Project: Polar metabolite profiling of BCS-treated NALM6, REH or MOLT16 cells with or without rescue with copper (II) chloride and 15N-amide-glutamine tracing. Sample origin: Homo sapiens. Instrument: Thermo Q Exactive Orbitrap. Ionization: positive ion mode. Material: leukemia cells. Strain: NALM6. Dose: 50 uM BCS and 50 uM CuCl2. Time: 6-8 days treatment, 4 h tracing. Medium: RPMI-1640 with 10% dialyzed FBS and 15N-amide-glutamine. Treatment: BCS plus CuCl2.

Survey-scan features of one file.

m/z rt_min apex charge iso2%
239.066 5.93 1.4e6 - -
122.071 5.93 1.4e6 - -
125.071 5.93 1.3e6 - -
126.066 5.93 1.2e6 - -
138.066 5.93 1.2e6 - -
138.103 5.93 1.2e6 - -
309.064 5.93 1.1e6 1 -
155.093 5.93 1.1e6 - -
127.087 5.93 1.1e6 - -
123.079 5.93 1.1e6 - -
197.104 5.93 1.1e6 - -
169.109 5.93 1.1e6 - -
150.103 5.93 1.0e6 - -
139.098 5.93 1.0e6 - -
161.082 5.93 1.0e6 - -
143.082 5.93 1.0e6 - -
156.077 5.93 9.9e5 - -
110.071 5.93 9.8e5 - -
168.113 5.93 9.8e5 - -
152.082 5.93 9.6e5 - -
166.098 5.93 9.4e5 - -
284.069 5.95 5.9e6 - -
156.072 6.02 1.2e6 - -
150.058 6.07 1.5e6 - -
156.072 6.15 6.0e6 - -
128.118 6.15 1.3e6 - -
101.071 6.17 3.3e6 - -
112.087 6.17 3.2e6 - -
97.076 6.17 2.0e6 - -
140.082 6.17 2.0e6 - -
87.092 6.17 1.7e6 - -
103.087 6.17 1.5e6 - -
137.082 6.17 1.5e6 - -
111.092 6.17 1.4e6 - -
73.076 6.17 1.4e6 - -
113.071 6.17 1.0e6 - -
110.071 6.17 9.9e5 - -
154.098 6.17 9.4e5 - -
98.071 6.24 7.9e6 1 -
85.076 6.24 5.6e6 1 -
156.072 6.27 8.5e6 - -
102.055 6.27 5.9e6 - -
132.102 6.27 4.1e6 - -
101.071 6.27 2.9e6 1 -
73.076 6.27 1.3e6 - -
188.071 6.34 1.5e6 1 -
156.072 6.37 1.3e7 - -
102.055 6.37 6.5e6 - -
150.058 6.37 5.7e6 1 5
138.049 6.37 5.0e6 - -
809.974 6.37 4.0e6 1 21
418.960 6.37 3.2e6 1 8
814.930 6.37 2.8e6 1 21
133.032 6.37 2.7e6 1 5
212.095 6.37 1.9e6 - -
337.030 6.37 1.8e6 - -
203.103 6.37 1.7e6 1 -
192.051 6.37 1.4e6 - -
141.066 6.39 2.4e6 1 -
222.097 6.39 1.6e6 1 -
124.087 6.47 2.0e7 1 -
101.071 6.47 2.2e6 - -
112.087 6.47 2.1e6 1 -
83.060 6.47 1.1e6 - -
73.076 6.47 1.0e6 - -
120.066 6.49 9.6e6 1 10
159.077 6.49 2.5e6 1 -
139.119 6.49 1.9e6 - -
90.055 6.49 1.6e6 - -
136.087 6.49 9.8e5 - -
85.076 6.54 3.5e6 - -
87.092 6.54 1.4e6 - -
97.076 6.54 1.3e6 - -
111.092 6.54 1.1e6 - -
98.071 6.64 4.5e6 - -
414.004 6.69 1.3e7 1 7
212.095 6.69 2.7e6 1 -
445.977 6.69 2.3e6 1 14
809.974 6.69 1.5e6 1 29
168.012 6.69 1.2e6 - -
149.023 6.69 9.8e5 - -
98.071 6.81 2.6e6 - -
418.960 6.84 5.2e6 1 8
814.930 6.84 4.5e6 1 23
222.097 6.86 1.5e6 - -
434.934 6.86 1.0e6 1 14
226.180 6.86 9.4e5 - -
124.087 6.94 2.1e7 - -
98.071 6.94 5.5e6 - -
158.154 6.99 1.8e6 1 -
120.066 7.06 2.7e7 1 -
124.100 7.06 4.5e6 - -
118.086 7.06 4.2e6 1 -
117.074 7.06 1.3e6 - -
77.091 7.06 1.1e6 - -
125.090 7.14 1.4e6 - -
100.112 7.14 1.2e6 1 -
165.051 7.16 1.1e6 1 14
117.074 7.28 6.7e6 - -
157.061 7.28 3.8e6 1 -
